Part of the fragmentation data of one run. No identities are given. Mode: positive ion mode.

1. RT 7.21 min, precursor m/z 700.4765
• 123.0421   49
• 137.0591   35
• 181.0842   47
• 183.0652   23
• 193.0842   25
• 195.1019   37
• 197.0802   20
• 209.0782   25
• 228.1371   26
• 246.1499   23
• 255.1209   26
• 256.1344   27
• 274.1436   54
• 292.1532   25
• 302.1406   26
• 311.1451   25
• 320.1502   126
• 329.1620   23
• 341.1570   26
• 416.2063   21
• 528.3274   60
• 529.3350   26
• 588.3483   88
• 589.3526   32
• 640.4547   171
• 641.4590   70
• 642.4613   20
• 700.4759   999

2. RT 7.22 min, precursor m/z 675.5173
• 123.0417   25
• 137.0584   41
• 181.0847   18
• 195.1017   16
• 197.0780   15
• 209.0812   16
• 237.1119   17
• 253.1046   15
• 255.1226   22
• 267.1197   11
• 298.1305   41
• 313.1642   14
• 320.1496   11
• 329.1600   37
• 335.2189   11
• 337.2756   11
• 339.2518   89
• 340.2521   16
• 351.1797   12
• 385.1820   12
• 391.2469   13
• 395.2791   44
• 396.2794   12
• 672.4759   11
• 672.5421   15
• 673.3787   16
• 673.5055   117
• 675.5171   999

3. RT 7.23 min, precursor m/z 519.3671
• 121.0631   31
• 123.0414   112
• 123.0821   38
• 123.1173   31
• 138.0652   32
• 177.0886   29
• 181.0851   72
• 193.0863   29
• 197.0793   41
• 221.1177   60
• 223.0933   51
• 235.1306   36
• 237.1096   33
• 255.1206   70
• 267.1238   36
• 293.1373   32
• 295.1126   37
• 333.1706   32
• 407.2427   195
• 408.2404   52
• 459.3517   35
• 459.4167   36
• 481.2860   33
• 516.4532   45
• 517.2681   44
• 517.3757   445
• 517.4601   109
• 519.3667   999

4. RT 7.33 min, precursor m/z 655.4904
• 123.0428   79
• 137.0598   37
• 163.0741   24
• 179.0690   25
• 181.0837   49
• 195.0989   39
• 197.0792   36
• 209.0800   41
• 235.1323   34
• 237.1107   55
• 253.1048   31
• 253.1396   26
• 255.1223   39
• 295.1517   38
• 313.1643   28
• 319.2253   57
• 323.1434   33
• 325.1615   25
• 329.1528   30
• 339.1440   30
• 339.2910   32
• 341.1582   39
• 369.1917   28
• 375.2521   54
• 385.1867   25
• 653.3748   25
• 653.4868   185
• 655.4914   999

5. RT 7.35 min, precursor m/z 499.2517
• 121.0639   302
• 123.0412   999
• 137.0598   387
• 163.0739   384
• 177.0905   447
• 179.0683   511
• 179.1054   342
• 181.0842   746
• 183.0622   387
• 195.0980   445
• 197.0792   469
• 209.0799   515
• 221.1156   404
• 223.0959   455
• 235.1310   307
• 237.1119   789
• 251.1265   365
• 253.1045   380
• 253.1407   376
• 255.1196   671
• 267.1219   371
• 293.1372   372
• 295.1523   560
• 309.1308   258
• 309.1640   321
• 497.2367   293
• 497.2684   281
• 499.2463   277

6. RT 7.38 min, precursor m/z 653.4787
• 123.0429   59
• 137.0572   27
• 179.0694   17
• 181.0843   22
• 193.0845   23
• 195.0991   23
• 207.1016   18
• 209.0800   16
• 221.1157   20
• 223.0979   15
• 237.1131   28
• 253.1060   19
• 255.1195   24
• 277.1416   17
• 293.1375   17
• 295.1511   29
• 309.1693   18
• 317.2097   92
• 318.2077   15
• 329.1547   16
• 337.2742   20
• 341.1535   21
• 349.1971   19
• 351.1815   17
• 369.1843   19
• 371.2400   15
• 373.2339   74
• 653.4809   999

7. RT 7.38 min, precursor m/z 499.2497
• 121.0628   289
• 123.0408   999
• 137.0586   515
• 140.0743   209
• 163.0727   222
• 165.0538   206
• 179.0694   440
• 179.1060   419
• 181.0837   964
• 183.0638   618
• 195.1004   561
• 197.0773   319
• 207.1008   225
• 209.0802   731
• 218.1558   323
• 221.1129   276
• 223.0955   322
• 237.1103   539
• 251.1248   347
• 253.1086   241
• 255.1216   428
• 295.1493   333
• 309.1684   225
• 311.1497   216
• 325.1596   362
• 367.1750   201
• 497.2692   434
• 499.2536   284

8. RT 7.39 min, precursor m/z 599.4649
• 123.0418   70
• 137.0575   38
• 177.0894   20
• 179.0685   25
• 179.1041   23
• 181.0851   54
• 193.0845   27
• 195.1017   32
• 197.0800   44
• 209.0799   48
• 221.1148   17
• 223.0950   18
• 237.1110   50
• 253.1055   21
• 253.1424   20
• 255.1196   21
• 267.1227   20
• 281.1360   20
• 295.1515   23
• 311.1505   21
• 313.1635   32
• 319.2238   65
• 321.2415   293
• 322.2407   34
• 329.1606   58
• 341.1536   23
• 597.4481   102
• 599.4646   999

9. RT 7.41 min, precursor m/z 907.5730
• 123.0434   14
• 137.0571   13
• 181.0854   13
• 183.0637   8
• 197.0802   21
• 209.0808   12
• 303.1280   8
• 311.1439   12
• 325.1300   8
• 325.1636   10
• 327.1419   11
• 329.1570   61
• 331.1109   7
• 399.2031   10
• 459.2233   8
• 467.2198   7
• 469.2360   9
• 471.2178   12
• 491.2523   8
• 517.2597   8
• 601.4824   26
• 602.4837   10
• 851.5023   22
• 852.5052   11
• 904.5996   9
• 905.4318   9
• 905.5571   113
• 907.5739   999

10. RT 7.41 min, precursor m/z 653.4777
• 123.0421   118
• 137.0590   73
• 181.0851   69
• 193.0845   44
• 195.0995   59
• 197.0792   65
• 209.0783   78
• 211.0956   41
• 223.0902   47
• 237.1110   94
• 251.1273   62
• 253.1017   40
• 255.1186   42
• 291.1633   37
• 293.1371   63
• 295.1539   83
• 313.1604   39
• 317.2078   127
• 321.1687   40
• 323.1464   43
• 325.1650   39
• 329.1576   67
• 337.2742   42
• 351.1772   48
• 353.1933   43
• 373.2308   56
• 650.4483   41
• 653.4797   999

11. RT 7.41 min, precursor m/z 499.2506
• 121.0652   202
• 123.0422   999
• 137.0578   370
• 153.0530   212
• 177.0888   248
• 179.0702   281
• 179.1055   305
• 181.0842   857
• 193.0845   423
• 195.0980   415
• 197.0797   337
• 209.0769   231
• 223.0957   452
• 235.1327   188
• 237.1101   440
• 239.0924   179
• 239.1256   188
• 251.1243   244
• 253.1028   349
• 253.1423   292
• 255.1218   432
• 283.1142   266
• 293.1389   219
• 295.1535   198
• 325.1602   192
• 497.2724   279
• 497.4167   230
• 499.2544   221

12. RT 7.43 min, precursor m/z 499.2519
• 121.0631   261
• 123.0422   999
• 137.0575   317
• 165.0544   237
• 177.0882   347
• 179.0665   461
• 179.1047   460
• 181.0838   807
• 183.0638   358
• 193.0818   237
• 195.0993   451
• 197.0788   564
• 209.0795   631
• 211.0951   196
• 223.0944   560
• 235.1329   316
• 237.1111   884
• 239.1253   341
• 251.1222   264
• 253.1041   272
• 255.1203   464
• 267.1225   391
• 269.1405   273
• 293.1346   209
• 295.1516   532
• 309.1314   226
• 497.2698   362
• 499.2551   379

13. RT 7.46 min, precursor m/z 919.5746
• 195.1018   8
• 197.0801   7
• 209.0768   6
• 341.1575   8
• 863.5088   24
• 864.5124   14
• 919.5753   999

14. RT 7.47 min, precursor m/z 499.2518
• 121.0626   210
• 123.0425   999
• 137.0578   611
• 164.0820   283
• 165.0535   237
• 177.0899   281
• 179.1055   205
• 181.0842   487
• 193.0840   294
• 195.1018   425
• 197.0805   224
• 207.1005   222
• 209.0784   331
• 221.1168   212
• 223.0959   411
• 235.1305   188
• 237.1112   480
• 239.0888   174
• 251.1279   211
• 253.1046   191
• 253.1423   256
• 255.1244   420
• 295.1541   312
• 309.1333   171
• 309.1663   224
• 497.2654   162
• 497.4167   295
• 499.2484   184

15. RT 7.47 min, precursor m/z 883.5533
• 123.0428   25
• 137.0612   31
• 181.0833   22
• 195.0993   30
• 197.0793   26
• 209.0803   27
• 211.0943   15
• 237.1089   29
• 239.0907   14
• 265.1488   14
• 267.1167   27
• 307.1523   28
• 307.1849   19
• 309.1334   34
• 309.1701   20
• 311.1516   19
• 329.1557   24
• 353.1606   19
• 415.1982   14
• 439.2313   17
• 441.2055   19
• 459.2637   13
• 601.4767   43
• 602.4824   19
• 623.4587   13
• 827.4890   28
• 881.5317   31
• 883.5535   999

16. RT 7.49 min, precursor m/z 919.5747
• 341.1585   7
• 601.4802   10
• 602.4835   7
• 863.5041   20
• 864.5151   9
• 916.6100   17
• 917.6180   13
• 919.5739   999

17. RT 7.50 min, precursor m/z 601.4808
• 123.0432   86
• 137.0576   60
• 139.0746   33
• 179.0695   52
• 181.0847   92
• 195.1031   52
• 197.0785   62
• 209.0797   52
• 211.0963   30
• 223.0951   33
• 237.1115   49
• 239.1248   50
• 253.1438   28
• 255.1213   61
• 267.1237   36
• 295.1541   55
• 297.1681   29
• 306.2781   76
• 308.2953   31
• 313.1627   63
• 319.2296   66
• 321.2407   308
• 322.2474   29
• 323.1476   54
• 324.2872   44
• 329.1574   85
• 599.4965   195
• 601.4811   999

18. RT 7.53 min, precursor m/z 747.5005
• 123.0411   19
• 137.0599   16
• 181.0798   13
• 183.0595   13
• 193.0827   12
• 197.0796   13
• 211.0929   11
• 237.1093   9
• 255.1216   13
• 329.1571   9
• 340.2144   10
• 369.1921   11
• 385.1824   18
• 387.2007   17
• 415.1987   11
• 443.2254   12
• 554.4056   14
• 576.3840   10
• 636.4097   14
• 666.5306   14
• 688.5121   66
• 689.5140   28
• 691.4377   27
• 692.4426   11
• 693.4557   13
• 744.5572   12
• 745.4861   94
• 747.4999   999

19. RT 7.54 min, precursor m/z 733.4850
• 123.0408   39
• 181.0842   33
• 193.0868   33
• 197.0753   28
• 207.1025   48
• 233.0820   47
• 235.1304   26
• 239.0932   45
• 251.0925   37
• 255.1195   39
• 261.0751   41
• 279.0876   203
• 280.0864   29
• 297.0992   147
• 307.1505   30
• 313.1588   26
• 329.1582   23
• 353.1609   42
• 561.3398   69
• 562.3396   34
• 618.4013   23
• 621.3638   49
• 673.4645   168
• 674.4671   63
• 675.4791   35
• 730.5219   142
• 731.5192   83
• 733.4863   999

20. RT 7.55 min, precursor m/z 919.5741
• 123.0423   6
• 137.0597   7
• 179.0721   6
• 195.0990   7
• 197.0775   7
• 211.0932   5
• 253.1084   11
• 295.1505   7
• 313.2736   7
• 321.1342   11
• 342.1700   5
• 499.2473   7
• 789.4344   5
• 790.4486   5
• 856.5813   10
• 863.5099   24
• 864.5150   20
• 915.6090   13
• 916.6081   73
• 917.6138   44
• 919.5734   999

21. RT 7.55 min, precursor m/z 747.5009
• 123.0422   31
• 137.0594   15
• 179.0669   8
• 181.0846   15
• 193.0839   7
• 195.0976   10
• 197.0769   15
• 209.0779   10
• 211.0923   11
• 223.0978   9
• 255.1233   15
• 311.1442   14
• 313.1614   7
• 329.1570   14
• 381.1879   10
• 383.1736   7
• 385.1851   16
• 387.2022   10
• 403.2747   7
• 617.3693   8
• 666.5303   8
• 688.5125   17
• 691.4370   38
• 692.4454   11
• 744.5923   8
• 745.4864   84
• 745.5969   11
• 747.5008   999

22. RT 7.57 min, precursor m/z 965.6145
• 153.0520   11
• 178.0923   7
• 183.0610   7
• 197.0794   15
• 237.1095   6
• 253.1022   8
• 255.1193   10
• 265.1420   6
• 267.1245   5
• 281.0983   9
• 283.1136   6
• 295.1601   11
• 329.1555   9
• 341.1577   7
• 385.1799   10
• 457.2332   6
• 459.2187   9
• 532.2419   7
• 551.2819   6
• 631.5025   8
• 683.3646   41
• 684.3676   9
• 685.3775   35
• 686.3801   13
• 803.5649   9
• 962.6730   6
• 963.6931   6
• 965.6148   999

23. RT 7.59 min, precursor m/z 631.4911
• 123.0418   105
• 137.0580   68
• 181.0831   112
• 183.0643   35
• 193.0864   33
• 195.1007   52
• 197.0804   45
• 209.0786   56
• 211.0932   32
• 223.0951   32
• 239.1254   35
• 255.1207   70
• 267.1216   47
• 295.1509   51
• 311.1525   39
• 313.1642   53
• 319.2260   71
• 323.1479   32
• 325.1632   36
• 329.1601   128
• 341.1541   32
• 375.2518   80
• 387.1964   33
• 571.5056   46
• 628.5344   39
• 629.3124   35
• 629.5336   94
• 631.4899   999

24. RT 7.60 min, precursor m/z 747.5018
• 123.0428   82
• 137.0567   24
• 153.0550   34
• 179.0704   28
• 181.0843   66
• 193.0840   31
• 195.0998   59
• 197.0797   57
• 209.0787   30
• 237.1121   42
• 251.1279   33
• 255.1205   55
• 256.1241   31
• 295.1503   38
• 297.1296   34
• 325.1642   30
• 329.1566   41
• 385.1854   62
• 387.2015   57
• 443.2242   40
• 632.4185   32
• 691.4352   30
• 693.4596   55
• 744.5418   132
• 744.6317   24
• 745.4843   136
• 745.5379   95
• 747.5012   999

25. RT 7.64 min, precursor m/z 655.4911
• 123.0421   42
• 137.0574   37
• 181.0837   30
• 193.0873   15
• 195.0984   18
• 197.0777   22
• 209.0781   27
• 235.1326   16
• 237.1119   23
• 251.1257   25
• 253.1085   13
• 253.1409   13
• 255.1193   17
• 261.2221   16
• 295.1519   24
• 311.1442   20
• 313.1620   27
• 319.2247   120
• 320.2289   39
• 329.1570   34
• 337.1601   16
• 339.2886   33
• 341.1564   18
• 369.1881   17
• 375.2520   477
• 376.2550   97
• 377.2602   20
• 655.4912   999

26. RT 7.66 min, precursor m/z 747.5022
• 123.0417   59
• 137.0579   35
• 179.1049   27
• 197.0771   45
• 205.0880   53
• 209.0786   29
• 223.0916   28
• 233.0838   30
• 251.0935   267
• 252.0941   30
• 253.1064   26
• 255.1222   38
• 269.1049   88
• 329.1579   36
• 385.1864   35
• 386.1847   26
• 387.1980   37
• 403.1978   31
• 575.3557   39
• 635.3728   49
• 684.5193   37
• 687.4833   105
• 688.4944   63
• 689.5112   31
• 693.4526   35
• 744.5363   209
• 745.5397   112
• 747.5023   999

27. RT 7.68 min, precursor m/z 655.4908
• 123.0415   57
• 137.0583   21
• 181.0862   33
• 193.0829   20
• 195.0990   24
• 197.0774   22
• 209.0812   20
• 237.1091   23
• 251.1276   20
• 253.1048   19
• 255.1236   21
• 267.1205   17
• 293.1385   19
• 295.1524   21
• 309.1728   17
• 311.1438   16
• 313.1630   22
• 319.2246   155
• 320.2300   34
• 329.1584   19
• 337.2752   30
• 341.1587   23
• 353.1889   17
• 369.1900   17
• 375.2513   177
• 376.2564   47
• 385.1816   17
• 655.4902   999

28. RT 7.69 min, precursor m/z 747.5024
• 123.0408   27
• 137.0589   27
• 187.0765   37
• 197.0812   26
• 205.0846   50
• 223.0960   44
• 233.0809   71
• 251.0911   214
• 253.1034   26
• 253.1441   25
• 255.1229   40
• 269.1033   326
• 270.1099   30
• 329.1557   31
• 385.1809   23
• 387.2015   33
• 403.2007   31
• 515.3354   30
• 575.3552   70
• 576.3576   22
• 635.3746   36
• 684.5217   25
• 685.5218   24
• 687.4810   146
• 688.4841   86
• 744.5391   195
• 745.5442   157
• 747.4997   999

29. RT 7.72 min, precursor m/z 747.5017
• 123.0427   156
• 137.0589   130
• 181.0864   78
• 183.0645   53
• 197.0802   84
• 207.0975   50
• 223.0953   52
• 233.0833   55
• 237.1126   55
• 251.0910   352
• 253.1053   65
• 255.1224   120
• 269.1045   188
• 270.1071   69
• 313.1592   56
• 329.1588   84
• 369.1900   75
• 385.1880   63
• 387.2018   60
• 415.1953   51
• 441.2140   52
• 632.4097   60
• 685.5187   68
• 687.4824   146
• 688.4777   51
• 744.5400   495
• 745.5446   318
• 747.5027   999

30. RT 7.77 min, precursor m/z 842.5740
• 123.0430   69
• 137.0583   54
• 181.0854   39
• 195.1009   21
• 197.0802   44
• 223.0961   26
• 237.1110   40
• 251.1208   23
• 254.1518   29
• 267.1211   25
• 300.1591   55
• 318.1698   47
• 325.1651   21
• 328.1601   21
• 346.1653   136
• 347.1749   29
• 364.1754   40
• 381.1844   26
• 409.2215   22
• 439.1968   24
• 471.2250   23
• 670.4233   26
• 730.4554   32
• 761.6103   24
• 782.5546   102
• 783.5690   89
• 784.5776   25
• 842.5759   999

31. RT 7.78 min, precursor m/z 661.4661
• 123.0430   29
• 137.0575   25
• 161.0607   24
• 179.0695   27
• 181.0850   33
• 197.0820   27
• 207.0664   52
• 225.0764   247
• 226.0805   19
• 243.0871   21
• 329.1559   32
• 341.1583   22
• 343.1762   19
• 377.1947   27
• 437.2123   27
• 489.3207   87
• 490.3228   34
• 546.3711   30
• 547.3771   26
• 549.3419   109
• 550.3432   31
• 601.4460   121
• 602.4501   47
• 603.4480   23
• 625.4813   24
• 658.5024   135
• 659.5067   79
• 661.4653   999

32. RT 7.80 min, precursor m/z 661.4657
• 123.0433   29
• 137.0593   31
• 151.0753   15
• 161.0598   25
• 179.0720   35
• 189.0556   23
• 197.0801   36
• 207.0668   94
• 209.0795   21
• 225.0763   323
• 226.0784   40
• 227.0841   16
• 243.0877   39
• 255.1207   20
• 329.1588   25
• 341.1553   19
• 377.1957   40
• 378.2006   19
• 489.3203   120
• 490.3220   40
• 546.3745   40
• 549.3387   112
• 550.3455   34
• 601.4441   207
• 602.4510   84
• 658.5025   156
• 659.5084   112
• 661.4651   999

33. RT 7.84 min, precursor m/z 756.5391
• 123.0414   72
• 137.0587   31
• 181.0846   46
• 193.0845   25
• 195.1006   33
• 197.0792   37
• 209.0823   33
• 223.0922   26
• 237.1102   29
• 255.1214   41
• 267.1211   35
• 292.1554   33
• 295.1508   33
• 302.1368   27
• 320.1501   151
• 321.1571   37
• 381.1920   21
• 385.1815   23
• 397.1888   27
• 399.2047   22
• 472.2690   33
• 584.3951   73
• 585.3909   28
• 644.4116   75
• 645.4146   24
• 696.5178   128
• 697.5205   50
• 756.5385   999

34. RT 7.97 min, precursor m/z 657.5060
• 123.0415   51
• 137.0588   47
• 179.0709   23
• 181.0834   76
• 193.0820   26
• 195.1017   31
• 197.0797   46
• 209.0800   38
• 237.1087   30
• 251.1247   34
• 253.1059   31
• 255.1212   61
• 269.1345   23
• 295.1516   28
• 309.1712   22
• 311.1489   38
• 313.1630   30
• 321.2415   47
• 325.1577   21
• 329.1599   60
• 341.1574   57
• 351.1806   22
• 369.1921   24
• 377.2701   22
• 385.1885   27
• 655.4936   27
• 655.5679   44
• 657.5067   999

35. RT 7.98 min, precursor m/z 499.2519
• 121.0620   301
• 123.0424   557
• 137.0584   344
• 163.0734   163
• 179.0673   260
• 181.0838   999
• 183.0645   207
• 193.0827   362
• 195.1010   382
• 197.0799   242
• 209.0794   329
• 223.0944   180
• 235.1318   183
• 237.1104   441
• 239.0896   214
• 239.1249   165
• 251.1270   239
• 253.1094   174
• 253.1429   171
• 255.1197   348
• 265.1431   167
• 293.1381   234
• 295.1537   414
• 309.1331   230
• 309.1692   188
• 369.1954   228
• 497.2737   300
• 499.2531   187

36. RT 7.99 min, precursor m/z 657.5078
• 123.0435   34
• 137.0589   21
• 179.0662   18
• 181.0836   27
• 183.0639   13
• 193.0834   16
• 209.0794   23
• 211.0957   13
• 235.1334   14
• 237.1103   24
• 253.1062   25
• 255.1226   33
• 311.1524   15
• 313.1623   24
• 319.2311   14
• 321.2420   112
• 322.2448   22
• 323.1485   15
• 325.1655   12
• 329.1588   28
• 337.2774   18
• 341.1579   16
• 369.1932   16
• 375.2493   12
• 377.2700   39
• 387.2016   16
• 655.5585   25
• 657.5082   999

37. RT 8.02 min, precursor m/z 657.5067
• 123.0426   51
• 137.0571   42
• 181.0835   43
• 183.0635   28
• 193.0828   21
• 195.0996   24
• 197.0795   23
• 209.0809   51
• 237.1094   30
• 253.1042   21
• 255.1218   51
• 267.1193   25
• 295.1219   19
• 295.1545   50
• 311.1491   20
• 313.1614   34
• 319.2249   53
• 321.2421   23
• 329.1601   29
• 341.1547   39
• 353.1556   22
• 369.1904   30
• 375.2509   23
• 377.2679   28
• 655.3535   22
• 655.4841   21
• 655.5667   33
• 657.5070   999

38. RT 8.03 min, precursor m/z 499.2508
• 121.0633   606
• 123.0422   656
• 137.0574   430
• 165.0539   225
• 179.0704   198
• 179.1047   340
• 181.0838   999
• 193.0808   255
• 195.0981   635
• 197.0800   360
• 209.0808   515
• 223.0942   316
• 235.1283   284
• 237.1139   620
• 251.1234   218
• 253.1047   406
• 253.1404   284
• 255.1212   323
• 267.1229   384
• 293.1310   248
• 295.1512   493
• 309.1681   311
• 311.1436   216
• 367.1727   260
• 369.1907   454
• 497.2266   212
• 497.2735   199
• 499.2498   331

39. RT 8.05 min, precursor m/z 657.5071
• 123.0423   71
• 137.0578   38
• 179.0677   29
• 179.1026   23
• 181.0838   44
• 193.0849   28
• 195.1011   26
• 197.0795   31
• 209.0766   30
• 211.0943   30
• 223.0954   22
• 237.1133   33
• 253.1041   25
• 255.1220   47
• 295.1544   28
• 311.1482   29
• 313.1650   23
• 319.2256   147
• 320.2272   34
• 329.1575   51
• 339.2919   28
• 341.1603   26
• 343.1754   23
• 375.2509   148
• 376.2549   30
• 385.1852   23
• 655.5621   30
• 657.5069   999

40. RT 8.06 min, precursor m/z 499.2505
• 121.0627   218
• 123.0417   999
• 137.0584   632
• 139.0743   231
• 163.0737   350
• 177.0909   272
• 179.0702   428
• 179.1074   262
• 181.0847   969
• 183.0618   245
• 193.0844   307
• 195.1007   412
• 197.0793   580
• 209.0799   277
• 223.0967   488
• 235.1304   467
• 237.1109   488
• 239.1261   310
• 251.1269   334
• 253.1056   344
• 255.1216   653
• 267.1222   218
• 281.1376   234
• 295.1549   415
• 309.1653   274
• 369.1863   265
• 497.2645   217
• 499.2523   361

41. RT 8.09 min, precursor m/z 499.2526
• 121.0641   444
• 123.0428   987
• 137.0593   483
• 164.0819   313
• 179.0682   403
• 179.1060   432
• 181.0844   947
• 183.0633   246
• 193.0844   468
• 195.1016   700
• 197.0798   421
• 209.0796   556
• 221.1181   300
• 223.0952   582
• 235.0961   256
• 235.1325   439
• 237.1127   999
• 239.0934   282
• 251.1274   274
• 253.1058   742
• 253.1390   277
• 255.1208   850
• 269.1360   400
• 295.1530   516
• 309.1681   255
• 367.1720   240
• 369.1937   471
• 497.2705   694

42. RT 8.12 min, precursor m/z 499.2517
• 121.0634   305
• 123.0419   999
• 137.0570   497
• 139.0715   210
• 163.0751   230
• 177.0911   390
• 179.0684   241
• 179.1053   211
• 181.0851   886
• 183.0627   359
• 193.0835   384
• 195.1005   555
• 197.0789   458
• 209.0816   253
• 223.0932   387
• 235.1310   298
• 237.1093   477
• 253.1051   346
• 253.1411   262
• 255.1221   556
• 267.1191   307
• 295.1561   384
• 307.1519   218
• 309.1648   260
• 311.1488   273
• 325.1634   195
• 497.2674   204
• 499.2572   230

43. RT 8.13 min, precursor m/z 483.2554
• 121.0629   381
• 122.0971   271
• 123.0424   999
• 137.0574   356
• 164.0801   238
• 165.0519   277
• 179.0691   358
• 179.1070   261
• 181.0845   545
• 183.0619   257
• 193.0829   397
• 195.1002   592
• 197.0784   230
• 209.0808   500
• 221.1171   270
• 223.0950   212
• 235.1292   205
• 237.1100   557
• 239.0892   316
• 255.1203   248
• 277.1406   245
• 281.1371   235
• 293.1362   274
• 295.1534   530
• 351.1740   226
• 353.1936   407
• 481.2467   274
• 483.2538   298

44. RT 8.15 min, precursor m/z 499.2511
• 121.0627   388
• 123.0420   999
• 137.0572   397
• 165.0532   200
• 177.0860   209
• 178.0937   177
• 179.0699   294
• 179.1054   280
• 181.0848   729
• 183.0653   213
• 195.1027   361
• 197.0797   421
• 209.0811   400
• 221.1147   185
• 223.0960   364
• 237.1101   514
• 237.1494   195
• 239.0902   185
• 251.1264   397
• 253.1411   205
• 255.1205   428
• 267.1192   215
• 283.1183   180
• 293.1358   222
• 293.1683   232
• 295.1513   481
• 309.1702   259
• 497.2354   230

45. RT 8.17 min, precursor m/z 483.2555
• 121.0643   442
• 123.0419   990
• 137.0599   364
• 177.0895   278
• 179.0673   482
• 179.1050   336
• 181.0470   233
• 181.0852   688
• 183.0662   331
• 193.0853   331
• 195.0997   616
• 209.0796   743
• 223.0936   439
• 235.1294   279
• 237.1098   999
• 239.0868   255
• 251.1285   316
• 253.1043   231
• 255.1252   321
• 267.1218   309
• 277.1425   380
• 279.1198   336
• 293.1357   348
• 295.1483   516
• 351.1807   459
• 353.1962   217
• 481.2425   585
• 483.2542   463

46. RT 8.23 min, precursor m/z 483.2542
• 121.0629   383
• 122.0980   261
• 123.0433   866
• 137.0561   476
• 164.0800   415
• 179.0671   439
• 179.1044   301
• 181.0854   863
• 183.0627   254
• 193.0849   659
• 195.0982   405
• 197.0766   407
• 207.0984   251
• 209.0809   561
• 211.0944   280
• 221.1147   406
• 223.0956   406
• 235.1331   314
• 237.1117   999
• 239.1232   266
• 251.1242   288
• 255.1185   624
• 265.1032   264
• 267.1220   287
• 277.1387   333
• 295.1499   667
• 353.1926   302
• 481.2452   452

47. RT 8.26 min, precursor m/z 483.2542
• 122.0967   457
• 123.0424   999
• 163.0745   183
• 177.0898   178
• 179.0680   202
• 179.1035   261
• 181.0836   556
• 183.0645   180
• 191.0686   175
• 193.0843   230
• 195.1012   349
• 197.0789   236
• 209.0773   250
• 221.1159   287
• 223.0950   592
• 235.1297   322
• 237.1097   474
• 239.1291   164
• 251.1281   195
• 253.1042   268
• 277.1424   317
• 291.1565   222
• 293.1345   224
• 295.1511   337
• 353.1930   312
• 481.2407   280
• 481.2770   241
• 483.2504   218

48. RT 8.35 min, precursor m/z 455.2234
• 121.0628   244
• 123.0415   999
• 137.0576   502
• 163.0721   248
• 165.0532   245
• 179.0679   252
• 181.0836   579
• 183.0643   383
• 191.0717   242
• 193.0821   306
• 195.1011   254
• 197.0795   252
• 209.0795   791
• 211.0945   206
• 223.0944   322
• 237.1089   325
• 249.1109   206
• 251.0967   212
• 251.1248   393
• 253.1062   222
• 255.1202   253
• 265.1073   247
• 267.1217   381
• 295.1508   240
• 323.1478   233
• 325.1620   330
• 453.2115   402
• 455.2271   227

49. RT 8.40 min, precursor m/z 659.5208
• 121.0625   40
• 123.0416   96
• 137.0588   71
• 165.0503   24
• 181.0839   88
• 183.0638   29
• 195.0986   55
• 197.0790   37
• 209.0771   55
• 211.0920   26
• 221.1149   30
• 223.0969   26
• 237.1100   69
• 253.1062   30
• 253.1451   28
• 255.1200   91
• 295.1514   35
• 313.1600   43
• 323.1443   33
• 329.1576   87
• 341.1600   39
• 353.1931   31
• 369.1856   57
• 385.1839   37
• 657.3632   25
• 657.5142   29
• 657.5424   37
• 659.5213   999

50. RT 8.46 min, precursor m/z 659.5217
• 123.0428   101
• 137.0571   49
• 181.0824   33
• 195.1029   29
• 196.1028   19
• 197.0802   42
• 209.0772   35
• 223.0941   30
• 237.1102   34
• 251.1257   22
• 253.1417   23
• 255.1203   50
• 267.1173   21
• 269.1366   20
• 313.1635   47
• 321.2402   202
• 322.2427   22
• 329.1592   56
• 339.1418   30
• 339.2941   36
• 341.1558   42
• 351.1820   24
• 369.1888   32
• 377.2663   78
• 385.1896   25
• 399.1977   20
• 657.5750   26
• 659.5212   999

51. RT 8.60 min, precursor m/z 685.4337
• 123.0416   7
• 181.0837   5
• 197.0789   5
• 685.4352   999

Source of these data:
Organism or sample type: Acrodontium salmoneum
MS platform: impact HD
Preparation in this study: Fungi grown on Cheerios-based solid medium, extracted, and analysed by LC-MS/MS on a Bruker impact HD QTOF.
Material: fungal culture extract
Medium: Cheerios-based medium
Data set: Metabolomic fungi samples grown on a Cheerios-based medium UPDATED
